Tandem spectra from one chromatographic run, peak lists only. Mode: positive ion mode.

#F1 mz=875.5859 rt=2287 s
219.1311 = 10, 325.2451 = 6, 362.1075 = 7, 440.2820 = 9, 525.4334 = 6, 576.5157 = 8, 622.4456 = 7, 630.3783 = 6, 689.8044 = 11, 690.7114 = 100, 713.4567 = 6, 718.5226 = 9, 734.7795 = 8, 757.0503 = 10, 757.9594 = 10, 787.6239 = 23, 788.5149 = 35, 789.6000 = 30, 790.5439 = 47, 815.5415 = 14, 816.5963 = 12, 817.6259 = 16, 825.7963 = 11, 830.4508 = 11, 843.6573 = 12, 844.6431 = 15, 857.6661 = 56, 858.8269 = 13

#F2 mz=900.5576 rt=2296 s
461.2275 = 5, 508.6657 = 4, 562.3097 = 4, 564.4843 = 7, 616.2133 = 17, 640.6572 = 8, 694.6093 = 6, 714.6200 = 5, 715.5028 = 28, 733.5702 = 4, 737.3807 = 6, 754.7208 = 5, 757.6403 = 7, 780.7065 = 5, 789.5171 = 7, 813.5536 = 100, 814.5873 = 18, 815.4883 = 46, 827.4089 = 4, 830.9215 = 5, 839.3767 = 5, 840.5009 = 6, 841.8804 = 9, 842.6050 = 16, 855.3551 = 17, 856.0293 = 4, 882.6888 = 54, 883.7451 = 8

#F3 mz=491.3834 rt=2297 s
142.0987 = 5, 194.1583 = 3, 195.1685 = 4, 197.0741 = 3, 212.0898 = 4, 308.2612 = 4, 328.1964 = 4, 329.0922 = 4, 341.9620 = 5, 377.1523 = 8, 385.8712 = 7, 401.2569 = 4, 402.2381 = 8, 403.1476 = 31, 416.1515 = 6, 428.4348 = 12, 431.4457 = 6, 433.2755 = 14, 435.4763 = 7, 445.3671 = 15, 446.4042 = 100, 447.2776 = 5, 449.3247 = 9, 456.2645 = 9, 457.3548 = 4, 473.4394 = 71, 474.3643 = 7, 482.8168 = 14

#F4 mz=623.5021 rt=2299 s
142.9997 = 8, 145.0272 = 9, 147.1148 = 8, 157.0582 = 11, 159.1209 = 13, 168.9696 = 11, 171.1092 = 12, 173.1039 = 10, 183.1307 = 8, 187.0629 = 8, 195.1385 = 8, 197.0699 = 12, 199.0815 = 9, 201.1387 = 11, 211.1682 = 9, 213.0803 = 9, 223.0907 = 8, 239.2295 = 23, 293.2038 = 8, 297.2460 = 8, 311.2466 = 11, 313.2573 = 100, 337.3180 = 23, 339.2490 = 8, 367.3284 = 24, 567.3347 = 18, 605.4936 = 17, 623.5088 = 57

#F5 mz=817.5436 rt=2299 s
124.9994 = 3, 176.9912 = 4, 184.0730 = 100, 185.0769 = 11, 195.0024 = 8, 313.2739 = 8, 385.2729 = 3, 415.2220 = 4, 425.2649 = 2, 433.2317 = 17, 463.2217 = 3, 479.2099 = 4, 481.2269 = 2, 487.2205 = 8, 505.2309 = 20, 573.4828 = 2, 632.5699 = 3

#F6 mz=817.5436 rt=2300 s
184.0918 = 10, 185.0168 = 2, 219.2465 = 3, 313.2904 = 2, 361.2693 = 3, 362.3003 = 3, 433.3022 = 14, 461.3255 = 6, 463.2759 = 3, 487.2276 = 5, 505.3425 = 26, 506.3425 = 3, 564.4401 = 3, 573.6118 = 7, 576.2590 = 12, 600.5269 = 13, 630.6616 = 3, 631.5775 = 10, 632.5941 = 100, 645.5673 = 7, 646.8399 = 2, 676.6327 = 2, 688.3690 = 5, 755.8813 = 2, 772.6046 = 10, 782.7177 = 2, 799.5236 = 46, 800.5465 = 16

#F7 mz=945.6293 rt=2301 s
213.0611 = 14, 219.1562 = 13, 304.9761 = 9, 362.1545 = 38, 440.2794 = 16, 498.2494 = 19, 552.4088 = 48, 592.3311 = 76, 604.9912 = 11, 676.4304 = 12, 681.7900 = 10, 686.7217 = 11, 714.5017 = 26, 742.5894 = 15, 745.1047 = 12, 770.5200 = 100, 771.7771 = 9, 783.6278 = 15, 809.8064 = 15, 823.4694 = 8, 833.5204 = 9, 858.4978 = 13, 861.2964 = 9, 882.9691 = 9, 887.8529 = 9, 900.6049 = 54, 913.8038 = 9, 927.6747 = 42

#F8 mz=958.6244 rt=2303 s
501.2929 = 21, 512.3409 = 29, 569.4642 = 23, 674.3257 = 20, 678.4869 = 20, 681.4879 = 23, 766.4689 = 21, 770.1842 = 19, 773.8198 = 19, 789.7012 = 23, 800.6382 = 50, 816.3256 = 20, 838.8409 = 29, 839.6039 = 25, 846.6495 = 18, 856.5271 = 35, 871.4990 = 27, 873.3248 = 43, 878.2140 = 34, 896.6865 = 49, 898.6382 = 34, 907.8284 = 25, 913.6730 = 21, 922.5259 = 54, 928.8503 = 52, 939.2200 = 24, 940.6150 = 100, 941.5009 = 21

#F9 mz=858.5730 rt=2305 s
91.0280 = 2, 95.0854 = 2, 110.0211 = 4, 117.0705 = 3, 120.9661 = 12, 184.0732 = 18, 207.9977 = 100, 374.1634 = 2, 433.3247 = 4, 443.2564 = 3, 487.2215 = 6, 584.1903 = 2, 651.5334 = 16, 673.5148 = 47, 771.4866 = 46

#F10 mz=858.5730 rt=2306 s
207.8979 = 7, 651.6242 = 11, 655.5076 = 3, 672.5708 = 4, 673.5446 = 100, 674.2712 = 3, 691.4846 = 3, 760.6616 = 3, 771.5447 = 73, 773.8263 = 3, 798.9847 = 2, 799.7336 = 2, 840.5142 = 9

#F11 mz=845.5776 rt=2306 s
109.8797 = 2, 163.1110 = 4, 184.0728 = 38, 217.1581 = 15, 219.1736 = 100, 224.0780 = 3, 260.1641 = 7, 260.2532 = 2, 327.7361 = 3, 339.2749 = 2, 340.2986 = 2, 346.1752 = 14, 386.7533 = 2, 413.8921 = 2, 488.3648 = 2, 505.2342 = 3, 506.2356 = 4, 507.2369 = 4, 519.6167 = 3, 564.3416 = 2, 625.3652 = 2, 637.7443 = 2, 662.4824 = 4, 786.4581 = 3

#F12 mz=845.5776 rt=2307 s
203.1072 = 2, 217.0671 = 12, 219.0810 = 38, 346.2288 = 17, 505.5176 = 3, 506.3269 = 4, 507.1999 = 5, 564.3140 = 100, 576.3472 = 10, 631.5210 = 5, 632.3796 = 69, 660.6019 = 15, 687.7900 = 2, 688.4735 = 10, 744.5083 = 4, 771.5331 = 2, 782.5546 = 6, 786.5359 = 4, 787.6245 = 2, 827.6523 = 8

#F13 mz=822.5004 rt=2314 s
152.0065 = 1, 164.0066 = 9, 184.0731 = 12, 219.1741 = 17, 241.1562 = 4, 245.1510 = 4, 256.1669 = 1, 257.1507 = 1, 270.1829 = 3, 282.1461 = 5, 325.1519 = 9, 327.1682 = 1, 330.1058 = 1, 368.1580 = 32, 370.1737 = 4, 382.1737 = 6, 386.1686 = 19, 548.2736 = 2, 586.3243 = 38, 588.3405 = 2, 601.3478 = 6, 604.3351 = 16, 765.4302 = 3, 766.4396 = 7, 822.5029 = 100

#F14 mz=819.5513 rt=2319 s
184.1526 = 3, 337.2900 = 16, 338.2063 = 14, 339.3055 = 18, 340.2768 = 18, 383.3317 = 3, 433.3259 = 13, 434.3889 = 3, 459.2975 = 17, 481.2907 = 43, 482.3116 = 3, 507.3540 = 6, 577.3886 = 3, 633.6274 = 8, 634.6302 = 100, 654.1946 = 5, 689.5632 = 4, 731.7401 = 3, 733.6528 = 3, 738.6121 = 5, 756.6295 = 4, 759.6008 = 8, 760.5767 = 4, 761.6814 = 6, 774.6909 = 5, 783.5836 = 4, 801.5845 = 22, 802.5890 = 6

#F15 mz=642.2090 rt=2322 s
149.0448 = 7, 221.0841 = 3, 223.0631 = 16, 225.0426 = 5, 237.0791 = 47, 266.9990 = 4, 281.0509 = 17, 285.0098 = 28, 299.0614 = 17, 311.0985 = 2, 341.0174 = 15, 355.0697 = 100, 359.0284 = 20, 371.1001 = 6, 400.9820 = 3, 415.0374 = 2, 429.0869 = 7

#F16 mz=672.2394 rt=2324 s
207.0584 = 4, 222.9973 = 13, 223.9914 = 4, 225.0372 = 7, 281.0301 = 3, 355.0777 = 33, 356.0656 = 24, 357.0638 = 59, 371.0685 = 29, 372.0912 = 23, 373.0815 = 46, 431.1755 = 5, 445.1041 = 10, 446.1664 = 12, 447.1213 = 33, 573.5690 = 2, 578.2220 = 2, 579.1247 = 8, 593.0264 = 2, 594.2340 = 14, 595.1418 = 100, 608.5846 = 5, 609.2708 = 20, 654.5911 = 4

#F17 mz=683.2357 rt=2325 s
264.3008 = 24, 355.2603 = 17, 477.2913 = 49, 493.4739 = 25, 498.4173 = 33, 512.4413 = 26, 545.6760 = 19, 551.4850 = 30, 559.4674 = 22, 584.5604 = 17, 585.5039 = 64, 589.4039 = 18, 601.5924 = 30, 606.2938 = 30, 607.3471 = 21, 619.6703 = 38, 620.5390 = 38, 623.6708 = 42, 624.5434 = 79, 625.5662 = 46, 637.0917 = 34, 638.3798 = 100, 648.2719 = 19, 649.4115 = 32, 664.7142 = 42, 665.4567 = 76, 666.4086 = 27, 670.9438 = 22

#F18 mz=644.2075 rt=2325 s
107.0237 = 7, 149.0449 = 22, 221.0817 = 10, 222.1696 = 6, 223.0627 = 26, 225.0420 = 12, 237.0788 = 100, 238.0797 = 26, 239.0757 = 35, 266.9988 = 12, 268.9938 = 6, 281.0506 = 27, 282.0494 = 11, 283.0486 = 25, 285.0090 = 71, 286.0098 = 25, 287.0069 = 38, 299.0608 = 41, 300.0611 = 13, 301.0590 = 33, 341.0166 = 11, 343.0158 = 13, 355.0691 = 45, 356.0703 = 33, 357.0677 = 87, 359.0287 = 17, 360.0300 = 10, 361.0247 = 27

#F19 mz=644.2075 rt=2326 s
223.0298 = 8, 223.9905 = 3, 225.0254 = 5, 355.0792 = 14, 356.0927 = 10, 357.0858 = 26, 371.0956 = 19, 372.1151 = 13, 373.1119 = 35, 445.1186 = 6, 446.1543 = 6, 447.1343 = 21, 579.1368 = 6, 593.3330 = 3, 594.5103 = 17, 595.1521 = 100, 595.7531 = 3, 609.1543 = 18

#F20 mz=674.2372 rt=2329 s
223.0822 = 8, 224.1071 = 3, 225.0225 = 6, 355.0572 = 10, 356.1202 = 13, 357.0612 = 38, 358.0408 = 24, 359.0466 = 30, 371.1271 = 7, 372.1074 = 10, 373.0858 = 29, 374.0701 = 22, 375.0485 = 25, 446.1391 = 4, 447.1566 = 15, 448.1244 = 11, 449.0959 = 22, 581.1221 = 14, 595.2112 = 7, 596.3224 = 16, 597.1295 = 100, 597.8655 = 5, 610.2186 = 3, 611.1830 = 21, 614.4166 = 3, 655.6150 = 5, 656.5222 = 6, 657.5005 = 5

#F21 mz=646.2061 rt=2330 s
223.0224 = 5, 224.0657 = 2, 225.0097 = 6, 355.1183 = 4, 356.1269 = 4, 357.0333 = 14, 358.0257 = 7, 359.0481 = 9, 371.0693 = 5, 372.0692 = 5, 373.0846 = 20, 374.0912 = 11, 375.0622 = 13, 447.1391 = 8, 448.1214 = 6, 449.1063 = 13, 581.0809 = 5, 595.3618 = 2, 597.0431 = 100, 611.1617 = 14, 628.5189 = 2

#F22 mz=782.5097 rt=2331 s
124.9998 = 3, 184.0732 = 100, 219.1741 = 86, 260.1643 = 45, 303.1702 = 19, 346.1762 = 31

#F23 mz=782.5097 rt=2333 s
184.0341 = 16, 219.1131 = 5, 244.1781 = 2, 260.2200 = 38, 303.1489 = 9, 346.1823 = 38, 563.7595 = 6, 564.3959 = 100, 641.5990 = 7, 723.5696 = 9, 764.6534 = 5

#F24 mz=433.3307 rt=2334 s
85.0903 = 29, 99.0569 = 14, 127.0602 = 58, 141.0470 = 61, 148.9476 = 8, 273.8570 = 3, 275.0879 = 91, 289.0473 = 100, 289.8447 = 2, 293.1073 = 21, 307.1270 = 20, 320.8886 = 3, 322.9518 = 2

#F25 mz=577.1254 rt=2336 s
135.1480 = 5, 137.1465 = 5, 181.0413 = 5, 195.1932 = 6, 207.0141 = 6, 221.0431 = 100, 239.2033 = 18, 265.2394 = 16, 281.0378 = 59, 295.1260 = 9, 316.0314 = 8, 355.1495 = 87, 355.9412 = 5, 363.3011 = 5, 415.1250 = 58, 445.2302 = 13, 477.3549 = 5, 483.4222 = 5, 489.0576 = 29, 517.4579 = 16, 519.1625 = 15, 531.4688 = 5, 541.4985 = 9, 558.6525 = 15, 559.5043 = 64, 560.3635 = 16, 560.9907 = 7, 568.9719 = 8

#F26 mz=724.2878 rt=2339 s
184.0961 = 15, 360.2958 = 19, 361.2680 = 52, 364.2994 = 100, 365.2689 = 9, 366.2017 = 8, 386.3066 = 10, 390.3487 = 22, 408.2744 = 8, 416.1745 = 9, 539.5402 = 16, 561.5671 = 9, 582.4414 = 11, 583.5472 = 27, 593.2423 = 32, 603.2859 = 9, 626.4652 = 17, 633.6856 = 11, 661.5554 = 12, 663.7546 = 8, 664.6041 = 18, 665.5417 = 12, 666.5913 = 12, 668.3885 = 9, 679.5139 = 34, 706.0629 = 37, 706.7008 = 58, 707.5566 = 22

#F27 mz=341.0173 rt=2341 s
95.0330 = 7, 97.1200 = 9, 111.1358 = 5, 123.0984 = 7, 137.1387 = 5, 165.1908 = 6, 197.1162 = 6, 209.0402 = 4, 211.1432 = 5, 215.1525 = 4, 235.1180 = 4, 238.2597 = 4, 239.2408 = 9, 253.1765 = 7, 263.2160 = 4, 267.2722 = 18, 268.1887 = 6, 281.2177 = 46, 282.1854 = 6, 285.2478 = 5, 296.2491 = 10, 299.1689 = 21, 305.2858 = 15, 310.3097 = 4, 322.3996 = 19, 323.2301 = 81, 325.0154 = 100, 326.0115 = 67

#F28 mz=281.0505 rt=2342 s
95.1089 = 4, 104.9890 = 4, 113.0998 = 4, 123.0963 = 4, 139.0128 = 3, 147.1010 = 3, 149.1193 = 4, 151.1206 = 4, 153.1431 = 4, 165.1652 = 4, 169.0888 = 2, 189.1848 = 2, 195.1852 = 3, 197.1749 = 4, 207.1413 = 9, 215.0427 = 2, 221.1096 = 18, 223.2145 = 6, 225.1046 = 2, 235.2493 = 7, 245.2553 = 21, 253.2820 = 3, 263.1814 = 100, 264.2469 = 4

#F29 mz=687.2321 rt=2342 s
237.0992 = 19, 238.1396 = 12, 327.1439 = 9, 336.2029 = 12, 342.0407 = 18, 342.9921 = 30, 355.2087 = 19, 356.0977 = 16, 357.1617 = 18, 358.0597 = 19, 369.1176 = 13, 371.2283 = 16, 429.0710 = 33, 430.1497 = 78, 431.1750 = 100, 432.1174 = 82, 448.1499 = 14, 553.1323 = 10, 557.4817 = 11, 578.1662 = 13, 589.6288 = 18, 610.0986 = 26, 624.3091 = 13, 627.5125 = 13, 628.6630 = 12, 641.4827 = 18, 668.5377 = 17, 669.4357 = 57

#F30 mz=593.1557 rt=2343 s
122.9973 = 5, 195.0447 = 8, 273.0781 = 5, 281.0273 = 5, 355.0113 = 100, 371.1781 = 11, 381.4319 = 5, 399.1760 = 14, 445.2589 = 6, 488.4075 = 5, 489.1223 = 4, 491.4511 = 5, 502.7484 = 4, 505.5125 = 6, 517.3087 = 7, 532.7234 = 5, 533.4373 = 16, 535.3489 = 7, 547.4248 = 5, 548.4804 = 5, 551.8613 = 4, 556.9313 = 6, 558.3877 = 4, 574.5643 = 19, 575.5378 = 33, 576.5465 = 9, 577.3031 = 4, 584.9883 = 8

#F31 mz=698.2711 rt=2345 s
221.2242 = 30, 237.1623 = 13, 281.1116 = 22, 311.3185 = 18, 335.2322 = 84, 347.2356 = 43, 349.3163 = 14, 361.2924 = 13, 364.2391 = 68, 369.1047 = 26, 478.3813 = 14, 480.3148 = 84, 500.4348 = 13, 504.9350 = 15, 536.3237 = 13, 557.5933 = 18, 574.7879 = 32, 578.2614 = 20, 592.9177 = 21, 600.5576 = 93, 622.5729 = 12, 635.5734 = 30, 639.5128 = 76, 640.4254 = 13, 642.5242 = 17, 653.4575 = 59, 680.5934 = 100, 681.4089 = 60

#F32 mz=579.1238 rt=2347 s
212.0659 = 12, 221.0419 = 50, 222.0907 = 33, 223.0845 = 45, 239.2579 = 24, 240.1961 = 16, 265.2784 = 17, 281.1066 = 29, 282.0955 = 11, 341.1997 = 19, 355.1056 = 64, 356.1530 = 26, 357.1377 = 46, 393.3724 = 11, 417.1688 = 36, 417.9236 = 10, 432.1146 = 12, 446.1991 = 10, 491.1144 = 30, 503.3304 = 18, 519.2176 = 20, 523.2971 = 17, 534.7355 = 18, 544.4790 = 18, 560.7593 = 46, 561.4683 = 76, 562.6281 = 49, 563.2603 = 100

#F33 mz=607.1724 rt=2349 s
95.0856 = 6, 97.1014 = 3, 109.1009 = 3, 149.0447 = 34, 163.0603 = 100, 167.0553 = 7, 181.0708 = 25, 184.0736 = 2, 207.0319 = 3, 209.0117 = 2, 221.0840 = 9, 223.0635 = 2, 225.0427 = 29, 237.0789 = 57, 239.0944 = 4, 241.0372 = 7, 281.0508 = 23, 285.0093 = 3, 297.0460 = 5, 299.0616 = 30, 311.0982 = 10, 341.0175 = 4, 344.9753 = 3, 359.0284 = 5

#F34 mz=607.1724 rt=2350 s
132.9598 = 10, 163.0088 = 80, 207.0906 = 4, 237.0172 = 100, 265.2078 = 4, 281.0710 = 5, 311.0949 = 81, 355.0051 = 3, 385.0976 = 90, 385.8888 = 2, 429.1359 = 5, 503.0876 = 3, 588.5659 = 4, 589.5487 = 7

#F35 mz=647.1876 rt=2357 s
223.2145 = 4, 225.0492 = 8, 269.2935 = 5, 356.9697 = 11, 358.0366 = 9, 359.1577 = 16, 360.1475 = 3, 361.2246 = 7, 373.1435 = 14, 374.1388 = 13, 375.0688 = 27, 376.2473 = 10, 377.1870 = 4, 449.1655 = 13, 450.2545 = 8, 451.1396 = 10, 572.4790 = 4, 583.2427 = 5, 585.5012 = 5, 590.5084 = 6, 597.0468 = 6, 598.4615 = 26, 599.2164 = 100, 603.6190 = 9, 613.2183 = 20, 629.6259 = 7, 630.6243 = 18, 631.4470 = 5

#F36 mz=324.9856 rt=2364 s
113.1322 = 4, 123.0785 = 3, 163.1331 = 4, 164.1706 = 4, 165.1188 = 6, 177.1535 = 4, 181.1196 = 3, 185.0653 = 3, 193.1502 = 4, 194.9335 = 5, 225.1487 = 9, 237.2147 = 5, 251.2031 = 8, 259.2862 = 4, 261.1796 = 10, 265.1314 = 16, 267.0946 = 22, 268.2584 = 8, 269.2006 = 9, 280.2557 = 13, 281.1246 = 8, 283.2668 = 6, 289.2128 = 17, 290.2368 = 4, 293.1513 = 7, 306.2973 = 18, 307.1817 = 100, 308.2282 = 4

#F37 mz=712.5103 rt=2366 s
155.0288 = 16, 203.2003 = 13, 211.0281 = 22, 245.2714 = 15, 301.3216 = 15, 361.3103 = 19, 375.2617 = 41, 376.3134 = 20, 393.2785 = 33, 431.4118 = 13, 449.2151 = 28, 455.3816 = 19, 456.3971 = 19, 473.3959 = 15, 491.4678 = 14, 527.4932 = 20, 571.6322 = 42, 576.5623 = 100, 577.5725 = 20, 592.6155 = 14, 613.7094 = 15, 631.4761 = 27, 635.7766 = 15, 649.5507 = 17, 654.5662 = 20, 667.9905 = 16, 680.6168 = 13, 694.2726 = 50

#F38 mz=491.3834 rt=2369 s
403.0340 = 15, 417.1843 = 4, 431.3528 = 5, 433.4025 = 2, 435.3023 = 3, 445.4379 = 18, 446.3678 = 100, 473.3941 = 18, 474.4691 = 4

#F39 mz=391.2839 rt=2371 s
113.1007 = 32, 148.9611 = 99, 166.9352 = 14, 233.0718 = 2, 261.0486 = 19, 279.1432 = 100, 373.2628 = 5

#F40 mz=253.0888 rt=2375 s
81.0419 = 5, 99.0616 = 3, 111.1353 = 7, 113.1399 = 4, 123.1237 = 3, 135.0844 = 3, 137.1212 = 6, 151.0634 = 7, 154.8435 = 6, 163.1556 = 3, 165.1841 = 6, 166.1039 = 3, 168.9684 = 15, 175.0353 = 7, 177.0438 = 10, 189.1918 = 3, 191.0845 = 3, 193.0486 = 17, 194.9644 = 95, 197.0090 = 7, 207.2133 = 12, 210.1508 = 3, 211.0179 = 100, 211.7551 = 3, 217.2044 = 19, 225.0078 = 5, 235.1812 = 91, 236.1703 = 5

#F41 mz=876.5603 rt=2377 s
499.3312 = 11, 525.4645 = 11, 573.7451 = 14, 575.3622 = 27, 577.5795 = 28, 581.4474 = 8, 606.0508 = 20, 612.5336 = 12, 613.4172 = 29, 616.5842 = 9, 630.7787 = 13, 691.6696 = 55, 756.7411 = 17, 770.6542 = 16, 771.5811 = 100, 789.5409 = 88, 790.4084 = 13, 791.6418 = 25, 816.6777 = 8, 817.4874 = 13, 818.6333 = 30, 830.9083 = 19, 831.5455 = 85, 833.4918 = 10, 840.7261 = 12, 842.6776 = 10, 858.5601 = 46, 859.5906 = 15

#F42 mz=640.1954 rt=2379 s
207.1542 = 3, 215.0219 = 2, 223.2583 = 2, 281.0593 = 100, 281.7724 = 2, 297.0379 = 87, 299.0193 = 34, 341.2897 = 2, 355.0383 = 31, 356.1425 = 3, 371.0865 = 15, 372.9975 = 15, 445.0245 = 3, 448.4576 = 2, 455.4097 = 6, 505.2153 = 2, 535.2082 = 6, 576.5598 = 9, 577.5883 = 8, 582.5391 = 4, 583.3475 = 13, 584.3667 = 4, 594.5317 = 21, 595.2079 = 55, 605.4882 = 3, 621.5186 = 5, 622.3892 = 16, 623.5372 = 5

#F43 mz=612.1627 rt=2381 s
149.0446 = 71, 151.0417 = 16, 167.0555 = 10, 221.0841 = 64, 222.0832 = 13, 223.0800 = 21, 239.0948 = 31, 241.0915 = 16, 266.9984 = 20, 268.9936 = 16, 281.0510 = 35, 282.0504 = 14, 283.0481 = 24, 285.0092 = 100, 286.0098 = 41, 287.0063 = 78, 299.0617 = 36, 300.0617 = 19, 301.0583 = 38, 346.9738 = 13, 355.0694 = 57, 356.0699 = 30, 357.0679 = 81, 400.9823 = 9, 401.9840 = 13, 402.9818 = 37, 418.9877 = 8, 420.9931 = 22

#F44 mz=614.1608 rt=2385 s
281.1187 = 13, 281.9909 = 8, 283.1101 = 14, 297.0286 = 17, 298.0362 = 7, 299.0367 = 24, 300.0150 = 4, 301.1335 = 7, 355.1144 = 4, 356.1371 = 6, 357.1077 = 15, 358.1010 = 5, 359.2233 = 3, 373.1388 = 6, 375.0026 = 7, 551.6881 = 4, 569.3607 = 3, 595.4445 = 6, 596.9147 = 100, 597.7585 = 7, 604.3116 = 2

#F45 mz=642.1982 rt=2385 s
100.1129 = 2, 149.0447 = 4, 221.0841 = 5, 223.0630 = 18, 225.0422 = 6, 237.0789 = 47, 239.0946 = 3, 261.7219 = 2, 266.9974 = 4, 281.0512 = 19, 285.0096 = 25, 297.0813 = 3, 299.0614 = 22, 301.0604 = 4, 341.0170 = 11, 355.0696 = 100, 357.0640 = 4, 359.0288 = 18, 371.1007 = 4, 398.8226 = 2, 426.1586 = 2, 429.0905 = 4, 475.3444 = 2, 561.4255 = 2

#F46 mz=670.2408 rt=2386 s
206.9469 = 5, 223.0047 = 20, 257.0374 = 2, 281.0785 = 2, 355.0667 = 83, 369.2406 = 7, 370.3032 = 9, 371.0922 = 72, 407.0809 = 9, 408.1344 = 6, 429.1973 = 6, 445.0982 = 43, 463.1586 = 17, 464.2719 = 12, 577.2343 = 7, 591.7210 = 2, 593.1346 = 100, 607.1896 = 20, 610.3813 = 3, 624.6068 = 4, 625.4242 = 33, 652.1477 = 6, 653.1894 = 3

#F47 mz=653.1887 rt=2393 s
195.0912 = 15, 283.2667 = 19, 297.2902 = 21, 325.3999 = 18, 341.3064 = 20, 342.4065 = 50, 369.3347 = 35, 391.1648 = 38, 447.2671 = 92, 468.5369 = 40, 522.4916 = 21, 524.4149 = 17, 547.5541 = 17, 572.5188 = 24, 577.4263 = 14, 579.6011 = 16, 589.7216 = 41, 590.7183 = 14, 593.4531 = 20, 595.3572 = 25, 597.2230 = 36, 607.5686 = 49, 608.5095 = 15, 628.6959 = 23, 635.4966 = 100, 636.4822 = 32, 637.1663 = 32, 644.6721 = 22

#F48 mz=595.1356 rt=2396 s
184.0439 = 26, 194.9498 = 9, 281.0885 = 7, 297.2267 = 6, 337.1113 = 5, 354.1090 = 5, 355.1072 = 12, 356.0328 = 18, 404.7368 = 7, 407.2144 = 6, 421.3177 = 9, 465.3304 = 5, 477.3120 = 7, 479.7603 = 10, 491.1559 = 10, 495.5207 = 8, 497.3837 = 9, 501.3005 = 5, 507.3784 = 6, 513.5049 = 6, 519.4299 = 5, 521.2437 = 6, 537.4360 = 5, 549.6175 = 15, 550.4656 = 24, 576.5563 = 92, 577.5125 = 100, 578.3568 = 12

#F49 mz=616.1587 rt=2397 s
281.1529 = 7, 283.0030 = 19, 284.0656 = 6, 285.0206 = 11, 297.0718 = 10, 298.1021 = 4, 299.0226 = 23, 300.0271 = 11, 301.0821 = 11, 302.1439 = 4, 313.3723 = 7, 357.0757 = 4, 358.1525 = 4, 359.0598 = 10, 361.2211 = 4, 375.0640 = 7, 497.0090 = 4, 553.2004 = 14, 556.4010 = 6, 557.4712 = 9, 558.4377 = 4, 571.4888 = 7, 580.5595 = 5, 581.5820 = 4, 597.5515 = 11, 598.5006 = 49, 599.2703 = 100, 607.4517 = 5

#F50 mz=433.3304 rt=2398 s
85.0998 = 25, 99.0789 = 11, 127.0317 = 48, 141.0542 = 58, 148.9206 = 14, 274.2798 = 6, 275.0810 = 97, 289.0468 = 100, 289.8896 = 2, 293.1252 = 15, 307.1432 = 17, 320.9501 = 4, 322.9330 = 4

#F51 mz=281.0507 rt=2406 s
105.1144 = 5, 109.1130 = 7, 135.0569 = 3, 149.1404 = 6, 151.1012 = 4, 161.0916 = 4, 167.1605 = 2, 169.1377 = 2, 179.1982 = 3, 181.1903 = 5, 183.1558 = 7, 189.0891 = 3, 199.1029 = 7, 205.1844 = 4, 207.1199 = 12, 219.1084 = 2, 220.2211 = 4, 221.1937 = 11, 222.2446 = 5, 223.2108 = 5, 235.2782 = 8, 239.1310 = 6, 245.1846 = 18, 246.2094 = 5, 249.1836 = 3, 262.2581 = 9, 263.2397 = 100, 264.8848 = 4

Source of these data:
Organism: Mus musculus
MS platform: LTQ Orbitrap Velos Pro
Run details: time: 7 days; material: lung; method: lipidomics LC-MS/MS positive mode, LTQ Orbitrap Velos Pro; treatment: mock inoculation (PBS)
Project: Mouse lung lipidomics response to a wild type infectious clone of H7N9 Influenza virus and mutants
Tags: omics, lipidomics, H7N9
Accession: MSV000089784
